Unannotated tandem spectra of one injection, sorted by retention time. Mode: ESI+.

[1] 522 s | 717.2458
| m/z | rel. int. |
|---|---|
| 717.2473 | 12 |
| 659.2849 | 36 |
| 581.2434 | 10 |
| 579.5379 | 18 |
| 577.5175 | 26 |
| 379.2912 | 15 |
| 350.7372 | 11 |
| 337.0178 | 12 |
| 302.3075 | 12 |
| 293.2928 | 13 |
| 283.2644 | 13 |
| 184.0744 | 100 |
| 163.0923 | 12 |
| 155.0080 | 11 |
| 149.1300 | 16 |
| 95.0903 | 11 |
| 83.0581 | 14 |
| 45.9328 | 11 |

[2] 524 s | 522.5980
| m/z | rel. int. |
|---|---|
| 522.5956 | 100 |
| 520.3584 | 12 |
| 519.4474 | 10 |
| 508.5371 | 13 |
| 496.3727 | 13 |
| 468.2742 | 13 |
| 443.3769 | 12 |
| 441.3450 | 11 |
| 379.2796 | 10 |
| 339.2219 | 12 |
| 301.2233 | 15 |
| 270.3082 | 11 |
| 211.0340 | 11 |
| 195.9676 | 10 |
| 184.0715 | 10 |
| 128.9568 | 12 |
| 110.0779 | 10 |
| 107.0499 | 15 |

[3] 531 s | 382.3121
| m/z | rel. int. |
|---|---|
| 382.3110 | 100 |
| 380.2903 | 11 |
| 324.3208 | 16 |
| 319.9491 | 10 |
| 313.3240 | 11 |
| 298.2118 | 13 |
| 282.1513 | 11 |
| 264.2644 | 14 |
| 258.1827 | 12 |
| 228.1343 | 16 |
| 228.1088 | 11 |
| 225.1403 | 13 |
| 201.1605 | 12 |
| 193.0702 | 12 |
| 186.0884 | 13 |
| 184.0735 | 23 |
| 172.0774 | 25 |
| 86.0945 | 11 |

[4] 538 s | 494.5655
| m/z | rel. int. |
|---|---|
| 494.5647 | 100 |
| 492.8528 | 3 |
| 492.2396 | 3 |
| 475.1334 | 3 |
| 416.6516 | 3 |
| 365.8808 | 4 |
| 301.2054 | 3 |
| 291.7759 | 3 |
| 272.2831 | 4 |
| 271.3131 | 3 |
| 243.2861 | 3 |
| 242.2471 | 3 |
| 223.2056 | 3 |
| 218.1091 | 3 |
| 137.9970 | 3 |
| 111.0559 | 5 |
| 110.0714 | 3 |
| 104.0071 | 3 |

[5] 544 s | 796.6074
| m/z | rel. int. |
|---|---|
| 796.6022 | 51 |
| 794.5947 | 40 |
| 738.5424 | 27 |
| 736.5347 | 21 |
| 674.6163 | 16 |
| 659.5975 | 21 |
| 614.5156 | 17 |
| 613.5203 | 20 |
| 606.5462 | 17 |
| 602.4243 | 16 |
| 589.5508 | 23 |
| 508.5491 | 23 |
| 250.1787 | 19 |
| 210.1394 | 20 |
| 184.0744 | 100 |
| 164.0123 | 17 |
| 146.9830 | 22 |
| 86.0991 | 17 |

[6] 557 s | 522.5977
| m/z | rel. int. |
|---|---|
| 522.5975 | 100 |
| 520.5939 | 4 |
| 516.2038 | 3 |
| 490.7111 | 3 |
| 478.8460 | 3 |
| 297.3304 | 3 |
| 297.1624 | 4 |
| 295.0485 | 4 |
| 283.0984 | 4 |
| 271.1138 | 3 |
| 270.3085 | 4 |
| 269.3035 | 3 |
| 262.8091 | 3 |
| 229.1489 | 4 |
| 184.0765 | 4 |
| 176.0665 | 5 |
| 154.9659 | 3 |
| 140.0668 | 4 |

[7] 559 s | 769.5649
| m/z | rel. int. |
|---|---|
| 711.5310 | 21 |
| 709.5102 | 35 |
| 631.5731 | 16 |
| 627.5226 | 27 |
| 625.3604 | 15 |
| 563.5374 | 20 |
| 415.2494 | 14 |
| 330.2931 | 14 |
| 295.2534 | 16 |
| 260.1646 | 42 |
| 185.0779 | 51 |
| 184.0737 | 100 |
| 164.0787 | 15 |
| 164.0075 | 28 |
| 146.9821 | 32 |
| 123.1345 | 15 |
| 120.9670 | 18 |
| 97.0993 | 15 |

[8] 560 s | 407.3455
| m/z | rel. int. |
|---|---|
| 405.2763 | 8 |
| 381.2292 | 9 |
| 324.3233 | 8 |
| 309.1649 | 7 |
| 265.2739 | 16 |
| 264.2690 | 37 |
| 262.2538 | 7 |
| 250.2531 | 7 |
| 250.1273 | 6 |
| 217.0889 | 7 |
| 186.0756 | 7 |
| 185.0761 | 16 |
| 184.0759 | 100 |
| 176.0665 | 8 |
| 125.0002 | 12 |
| 111.8977 | 7 |
| 97.1032 | 7 |
| 80.9752 | 12 |

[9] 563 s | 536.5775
| m/z | rel. int. |
|---|---|
| 536.5764 | 100 |
| 533.3519 | 5 |
| 492.5529 | 11 |
| 354.3720 | 6 |
| 327.2255 | 6 |
| 300.9986 | 5 |
| 285.3011 | 8 |
| 284.2983 | 13 |
| 283.2620 | 5 |
| 282.2777 | 15 |
| 254.2814 | 10 |
| 244.9853 | 5 |
| 230.0493 | 5 |
| 193.0784 | 5 |
| 169.0399 | 7 |
| 145.1105 | 5 |
| 144.0755 | 6 |
| 101.0683 | 5 |

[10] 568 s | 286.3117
| m/z | rel. int. |
|---|---|
| 286.3079 | 25 |
| 284.3268 | 26 |
| 240.1248 | 29 |
| 197.0093 | 25 |
| 189.0755 | 33 |
| 187.0739 | 39 |
| 186.0576 | 32 |
| 175.0637 | 100 |
| 161.0775 | 30 |
| 146.0588 | 30 |
| 145.0507 | 36 |
| 130.0674 | 27 |
| 128.9769 | 31 |
| 124.0936 | 29 |
| 99.9523 | 31 |
| 98.1047 | 34 |
| 93.0580 | 31 |
| 73.0882 | 30 |

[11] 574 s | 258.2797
| m/z | rel. int. |
|---|---|
| 242.1621 | 6 |
| 201.0659 | 7 |
| 200.1049 | 6 |
| 189.0761 | 11 |
| 188.0726 | 39 |
| 186.0546 | 10 |
| 176.0701 | 17 |
| 175.0638 | 100 |
| 170.0546 | 7 |
| 162.1034 | 6 |
| 147.0679 | 60 |
| 146.0618 | 23 |
| 133.0522 | 7 |
| 131.0008 | 6 |
| 104.0521 | 12 |
| 89.1196 | 7 |
| 84.9546 | 6 |
| 82.0808 | 7 |

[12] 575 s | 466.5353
| m/z | rel. int. |
|---|---|
| 466.5330 | 100 |
| 463.2882 | 12 |
| 423.3366 | 10 |
| 337.1559 | 11 |
| 322.8318 | 12 |
| 301.1330 | 13 |
| 283.3355 | 13 |
| 268.2994 | 11 |
| 260.1537 | 9 |
| 254.1388 | 11 |
| 225.0387 | 12 |
| 203.0339 | 12 |
| 184.0709 | 12 |
| 177.0780 | 14 |
| 155.0547 | 13 |
| 152.0104 | 11 |
| 125.0943 | 11 |
| 76.0595 | 11 |

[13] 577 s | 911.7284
| m/z | rel. int. |
|---|---|
| 911.7322 | 100 |
| 909.7216 | 40 |
| 814.4786 | 11 |
| 795.6450 | 13 |
| 522.5823 | 11 |
| 405.1883 | 11 |
| 331.1933 | 11 |
| 325.0002 | 11 |
| 306.9771 | 15 |
| 305.9774 | 28 |
| 284.0026 | 16 |
| 203.0767 | 14 |
| 184.0819 | 11 |
| 171.1348 | 12 |
| 146.9772 | 11 |
| 124.0871 | 11 |
| 118.0853 | 12 |
| 86.0982 | 14 |

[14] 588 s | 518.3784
| m/z | rel. int. |
|---|---|
| 516.5053 | 68 |
| 474.3195 | 20 |
| 418.2656 | 24 |
| 417.2510 | 46 |
| 400.3927 | 22 |
| 362.9894 | 24 |
| 362.2009 | 41 |
| 361.1928 | 100 |
| 299.0224 | 20 |
| 274.0904 | 21 |
| 247.1119 | 23 |
| 233.0318 | 20 |
| 195.0584 | 26 |
| 193.1973 | 25 |
| 176.0717 | 20 |
| 175.1076 | 23 |
| 149.0279 | 21 |
| 74.0636 | 30 |

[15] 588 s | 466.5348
| m/z | rel. int. |
|---|---|
| 466.5366 | 100 |
| 426.3032 | 8 |
| 411.7567 | 5 |
| 336.7949 | 6 |
| 310.1757 | 5 |
| 302.1241 | 4 |
| 240.2729 | 5 |
| 214.2513 | 4 |
| 193.1254 | 6 |
| 184.8878 | 4 |
| 184.0721 | 5 |
| 182.1155 | 5 |
| 179.1394 | 5 |
| 176.0638 | 6 |
| 168.0362 | 5 |
| 166.8914 | 5 |
| 163.0337 | 5 |
| 123.1168 | 5 |

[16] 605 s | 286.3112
| m/z | rel. int. |
|---|---|
| 284.2938 | 7 |
| 244.1457 | 9 |
| 240.1924 | 9 |
| 229.1093 | 9 |
| 188.0690 | 18 |
| 186.0564 | 7 |
| 182.0589 | 10 |
| 176.0681 | 7 |
| 175.0626 | 100 |
| 174.1066 | 8 |
| 164.0764 | 8 |
| 162.0527 | 10 |
| 158.0567 | 8 |
| 155.1586 | 8 |
| 147.0675 | 29 |
| 146.0609 | 14 |
| 137.1342 | 10 |
| 84.0796 | 13 |

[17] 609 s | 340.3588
| m/z | rel. int. |
|---|---|
| 340.3584 | 100 |
| 322.2613 | 7 |
| 321.2344 | 8 |
| 311.0555 | 7 |
| 294.1449 | 7 |
| 271.2875 | 7 |
| 263.0898 | 9 |
| 259.1389 | 7 |
| 252.1468 | 6 |
| 223.1258 | 10 |
| 199.0630 | 7 |
| 159.0684 | 7 |
| 130.1198 | 8 |
| 109.1040 | 7 |
| 107.0848 | 8 |
| 89.0785 | 8 |
| 88.0768 | 18 |
| 49.9342 | 7 |

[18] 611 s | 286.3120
| m/z | rel. int. |
|---|---|
| 286.3089 | 13 |
| 202.0922 | 13 |
| 197.1018 | 13 |
| 188.0732 | 47 |
| 186.0560 | 29 |
| 182.2338 | 20 |
| 176.0633 | 25 |
| 175.0630 | 100 |
| 174.0893 | 14 |
| 174.0598 | 14 |
| 162.1063 | 15 |
| 158.0602 | 32 |
| 154.0714 | 13 |
| 147.0691 | 35 |
| 146.0589 | 20 |
| 139.0337 | 17 |
| 122.0825 | 13 |
| 120.0789 | 13 |

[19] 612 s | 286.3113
| m/z | rel. int. |
|---|---|
| 202.0832 | 19 |
| 201.0928 | 12 |
| 188.0732 | 25 |
| 187.0605 | 14 |
| 186.0554 | 30 |
| 184.0872 | 12 |
| 175.0619 | 100 |
| 162.0580 | 19 |
| 159.0732 | 13 |
| 148.0685 | 12 |
| 147.0669 | 41 |
| 146.0609 | 17 |
| 141.0731 | 12 |
| 133.0544 | 12 |
| 119.0832 | 13 |
| 109.0997 | 12 |
| 107.0621 | 12 |
| 93.0562 | 14 |

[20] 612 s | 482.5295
| m/z | rel. int. |
|---|---|
| 482.5321 | 46 |
| 480.5497 | 100 |
| 441.3003 | 11 |
| 339.2509 | 11 |
| 314.3347 | 11 |
| 257.3068 | 11 |
| 255.2874 | 11 |
| 230.2521 | 12 |
| 226.2512 | 11 |
| 226.1466 | 11 |
| 208.1358 | 11 |
| 183.0879 | 12 |
| 163.0007 | 15 |
| 162.0529 | 14 |
| 160.9011 | 11 |
| 134.0306 | 11 |
| 86.0926 | 12 |
| 84.0812 | 11 |

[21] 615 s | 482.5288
| m/z | rel. int. |
|---|---|
| 482.5360 | 34 |
| 480.5488 | 100 |
| 442.3041 | 11 |
| 441.2952 | 13 |
| 317.0828 | 12 |
| 283.2657 | 13 |
| 280.2128 | 12 |
| 280.1229 | 13 |
| 256.2938 | 12 |
| 256.2569 | 12 |
| 255.2813 | 11 |
| 254.2865 | 37 |
| 200.9859 | 12 |
| 184.9217 | 12 |
| 184.8877 | 23 |
| 151.0172 | 14 |
| 150.1048 | 14 |
| 78.0840 | 12 |

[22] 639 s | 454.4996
| m/z | rel. int. |
|---|---|
| 454.4982 | 100 |
| 452.5169 | 29 |
| 452.4743 | 12 |
| 437.4887 | 18 |
| 436.4940 | 11 |
| 401.2650 | 15 |
| 360.1250 | 14 |
| 320.9851 | 11 |
| 256.3020 | 12 |
| 254.1457 | 10 |
| 230.2440 | 11 |
| 226.2572 | 10 |
| 198.2299 | 13 |
| 184.8921 | 13 |
| 163.1406 | 11 |
| 124.1647 | 11 |
| 124.0518 | 10 |
| 95.0846 | 11 |

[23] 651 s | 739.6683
| m/z | rel. int. |
|---|---|
| 683.5254 | 8 |
| 671.5060 | 11 |
| 480.5026 | 10 |
| 473.2849 | 9 |
| 471.9841 | 8 |
| 452.4745 | 7 |
| 284.9606 | 10 |
| 276.9210 | 7 |
| 261.1689 | 18 |
| 260.1634 | 100 |
| 260.0959 | 7 |
| 252.8695 | 7 |
| 205.7649 | 8 |
| 172.0355 | 7 |
| 162.9980 | 8 |
| 158.9627 | 7 |
| 149.9635 | 7 |
| 120.0024 | 7 |

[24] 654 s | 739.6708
| m/z | rel. int. |
|---|---|
| 618.5981 | 8 |
| 600.4921 | 7 |
| 535.9907 | 9 |
| 509.3033 | 7 |
| 481.5561 | 8 |
| 475.3116 | 8 |
| 459.0157 | 7 |
| 361.2419 | 8 |
| 317.8725 | 7 |
| 261.1676 | 10 |
| 260.1649 | 100 |
| 258.1891 | 8 |
| 258.1475 | 7 |
| 233.0379 | 7 |
| 223.8745 | 7 |
| 205.0046 | 7 |
| 137.1298 | 9 |
| 101.0724 | 8 |

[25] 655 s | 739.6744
| m/z | rel. int. |
|---|---|
| 633.9124 | 8 |
| 608.9878 | 7 |
| 480.5201 | 22 |
| 452.4848 | 9 |
| 324.1923 | 8 |
| 301.1071 | 8 |
| 295.0361 | 7 |
| 288.1962 | 15 |
| 262.1758 | 10 |
| 261.1691 | 35 |
| 260.1657 | 100 |
| 259.1334 | 7 |
| 258.1526 | 8 |
| 199.0132 | 7 |
| 190.0201 | 6 |
| 172.1487 | 6 |
| 159.0815 | 8 |
| 95.0829 | 7 |

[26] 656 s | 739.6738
| m/z | rel. int. |
|---|---|
| 737.6826 | 7 |
| 676.3956 | 6 |
| 577.5230 | 6 |
| 480.5125 | 14 |
| 452.4872 | 11 |
| 393.3765 | 6 |
| 298.9682 | 7 |
| 288.1957 | 12 |
| 286.1978 | 6 |
| 261.1706 | 24 |
| 260.1666 | 100 |
| 242.2898 | 6 |
| 239.0764 | 6 |
| 215.0877 | 6 |
| 124.0873 | 6 |
| 106.9616 | 6 |
| 97.1034 | 7 |
| 85.0374 | 6 |

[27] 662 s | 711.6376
| m/z | rel. int. |
|---|---|
| 709.7841 | 7 |
| 708.7570 | 8 |
| 708.5136 | 6 |
| 673.4598 | 7 |
| 533.3516 | 7 |
| 483.0040 | 10 |
| 452.4804 | 7 |
| 430.2479 | 6 |
| 262.1699 | 7 |
| 261.1657 | 16 |
| 260.1649 | 100 |
| 254.8871 | 9 |
| 250.9009 | 7 |
| 213.0249 | 7 |
| 186.9515 | 8 |
| 173.9520 | 7 |
| 168.0360 | 8 |
| 80.9519 | 7 |

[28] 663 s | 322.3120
| m/z | rel. int. |
|---|---|
| 322.3104 | 100 |
| 308.1380 | 15 |
| 283.1584 | 10 |
| 280.1825 | 14 |
| 236.1219 | 11 |
| 227.8566 | 12 |
| 214.2658 | 12 |
| 209.0832 | 11 |
| 208.1100 | 10 |
| 202.8641 | 8 |
| 194.1516 | 12 |
| 193.1060 | 10 |
| 170.0935 | 16 |
| 155.0721 | 12 |
| 124.0848 | 13 |
| 122.0581 | 13 |
| 111.0685 | 11 |
| 97.0503 | 10 |

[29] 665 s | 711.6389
| m/z | rel. int. |
|---|---|
| 708.6546 | 14 |
| 657.0095 | 10 |
| 567.0372 | 11 |
| 470.0786 | 11 |
| 452.4871 | 10 |
| 425.0450 | 10 |
| 418.3423 | 11 |
| 403.9654 | 10 |
| 393.2028 | 12 |
| 262.1686 | 11 |
| 261.1642 | 23 |
| 260.1646 | 100 |
| 250.9332 | 10 |
| 233.0199 | 13 |
| 207.1509 | 11 |
| 135.9709 | 13 |
| 101.0606 | 13 |
| 100.1176 | 11 |

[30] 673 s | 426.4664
| m/z | rel. int. |
|---|---|
| 426.4632 | 100 |
| 424.4807 | 20 |
| 408.4710 | 16 |
| 358.9854 | 7 |
| 348.2983 | 7 |
| 325.1930 | 7 |
| 284.1623 | 7 |
| 258.2716 | 7 |
| 254.2811 | 8 |
| 254.1195 | 7 |
| 249.1656 | 7 |
| 216.9215 | 8 |
| 202.2216 | 8 |
| 177.0725 | 8 |
| 176.0677 | 8 |
| 163.0019 | 7 |
| 148.0077 | 7 |
| 134.0263 | 8 |

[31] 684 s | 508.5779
| m/z | rel. int. |
|---|---|
| 508.5793 | 100 |
| 492.5485 | 5 |
| 461.1468 | 4 |
| 372.9717 | 4 |
| 371.1628 | 7 |
| 338.3832 | 4 |
| 282.3126 | 4 |
| 270.2793 | 4 |
| 258.2786 | 4 |
| 256.2979 | 11 |
| 256.2586 | 12 |
| 254.2805 | 6 |
| 176.0645 | 5 |
| 148.0949 | 4 |
| 135.0033 | 4 |
| 97.1011 | 4 |
| 88.0736 | 4 |
| 85.1012 | 4 |

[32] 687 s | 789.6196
| m/z | rel. int. |
|---|---|
| 786.6362 | 10 |
| 779.6194 | 12 |
| 656.6270 | 10 |
| 606.5355 | 10 |
| 536.9904 | 10 |
| 506.0119 | 9 |
| 384.9997 | 10 |
| 330.2428 | 12 |
| 317.8764 | 10 |
| 216.9275 | 15 |
| 207.1050 | 10 |
| 186.0995 | 10 |
| 186.0724 | 11 |
| 185.9965 | 11 |
| 185.0771 | 16 |
| 184.0748 | 100 |
| 180.1067 | 9 |
| 144.9121 | 11 |

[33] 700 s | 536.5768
| m/z | rel. int. |
|---|---|
| 536.5788 | 100 |
| 534.5628 | 25 |
| 533.5440 | 20 |
| 492.5517 | 22 |
| 464.4710 | 17 |
| 299.0618 | 19 |
| 284.3044 | 26 |
| 282.3345 | 18 |
| 282.2809 | 92 |
| 281.2952 | 22 |
| 266.2831 | 17 |
| 257.0823 | 16 |
| 218.0773 | 18 |
| 202.9948 | 17 |
| 177.0704 | 17 |
| 174.0468 | 18 |
| 171.9917 | 17 |
| 162.0482 | 19 |

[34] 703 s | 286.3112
| m/z | rel. int. |
|---|---|
| 247.1589 | 12 |
| 244.1647 | 13 |
| 231.1149 | 14 |
| 202.0935 | 21 |
| 188.0719 | 43 |
| 187.0640 | 14 |
| 186.0565 | 26 |
| 176.0682 | 17 |
| 175.0637 | 100 |
| 174.0544 | 12 |
| 147.0716 | 45 |
| 146.0626 | 22 |
| 144.0817 | 16 |
| 136.0912 | 12 |
| 130.0652 | 17 |
| 118.0626 | 15 |
| 115.8451 | 12 |
| 82.9476 | 13 |

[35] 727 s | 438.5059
| m/z | rel. int. |
|---|---|
| 438.5075 | 100 |
| 338.7220 | 10 |
| 301.0141 | 9 |
| 272.1438 | 9 |
| 267.1593 | 9 |
| 256.2330 | 10 |
| 241.1840 | 10 |
| 234.0872 | 9 |
| 185.8942 | 10 |
| 176.0674 | 14 |
| 152.0149 | 9 |
| 148.0112 | 9 |
| 147.0194 | 10 |
| 135.0134 | 10 |
| 134.0359 | 10 |
| 105.0136 | 10 |
| 104.0078 | 15 |
| 101.0729 | 10 |

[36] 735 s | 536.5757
| m/z | rel. int. |
|---|---|
| 536.5753 | 100 |
| 534.5388 | 14 |
| 493.5542 | 20 |
| 447.7561 | 14 |
| 334.8090 | 14 |
| 301.1741 | 13 |
| 300.3054 | 19 |
| 300.1366 | 13 |
| 299.3051 | 24 |
| 283.2817 | 21 |
| 282.2818 | 26 |
| 254.8234 | 13 |
| 254.2494 | 14 |
| 250.0953 | 13 |
| 242.9327 | 14 |
| 240.2293 | 16 |
| 233.0236 | 21 |
| 85.0993 | 14 |

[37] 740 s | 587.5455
| m/z | rel. int. |
|---|---|
| 587.5464 | 100 |
| 531.0311 | 10 |
| 459.1470 | 11 |
| 403.2573 | 11 |
| 351.1721 | 11 |
| 330.9287 | 10 |
| 290.9343 | 12 |
| 277.0450 | 11 |
| 256.9127 | 10 |
| 253.9295 | 14 |
| 228.9559 | 10 |
| 202.0182 | 12 |
| 176.0636 | 16 |
| 162.9980 | 10 |
| 161.0396 | 13 |
| 158.9635 | 19 |
| 147.0162 | 14 |
| 121.1024 | 11 |

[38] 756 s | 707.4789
| m/z | rel. int. |
|---|---|
| 705.6261 | 13 |
| 704.6548 | 12 |
| 640.4969 | 29 |
| 639.4929 | 100 |
| 479.2532 | 12 |
| 417.8443 | 13 |
| 389.9046 | 21 |
| 276.9337 | 12 |
| 260.1627 | 12 |
| 256.9695 | 11 |
| 247.2393 | 12 |
| 246.7520 | 12 |
| 239.1426 | 14 |
| 232.9036 | 12 |
| 226.9552 | 22 |
| 162.0499 | 11 |
| 156.1802 | 14 |
| 74.0308 | 11 |

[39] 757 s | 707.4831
| m/z | rel. int. |
|---|---|
| 705.5257 | 20 |
| 705.4575 | 11 |
| 662.9926 | 15 |
| 659.5474 | 12 |
| 645.0984 | 11 |
| 641.5057 | 19 |
| 640.4954 | 78 |
| 639.4944 | 100 |
| 639.1847 | 11 |
| 495.3624 | 11 |
| 455.9453 | 11 |
| 270.9791 | 13 |
| 261.1678 | 13 |
| 216.9187 | 11 |
| 188.9955 | 13 |
| 167.0865 | 11 |
| 135.0056 | 11 |
| 113.0718 | 10 |

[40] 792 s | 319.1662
| m/z | rel. int. |
|---|---|
| 319.1651 | 100 |
| 278.1416 | 22 |
| 276.1214 | 8 |
| 261.1156 | 12 |
| 239.0849 | 8 |
| 238.1118 | 12 |
| 237.1141 | 39 |
| 236.1074 | 10 |
| 214.1216 | 8 |
| 213.1115 | 41 |
| 212.1045 | 22 |
| 200.1384 | 8 |
| 185.0945 | 9 |
| 184.8870 | 8 |
| 172.0852 | 11 |
| 164.0149 | 10 |
| 161.0247 | 8 |
| 124.0865 | 8 |

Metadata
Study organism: Homo sapiens
MS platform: maXis
Preparation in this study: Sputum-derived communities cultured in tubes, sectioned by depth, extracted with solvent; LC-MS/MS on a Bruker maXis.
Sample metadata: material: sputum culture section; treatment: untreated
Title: 3D WinCF Tubes
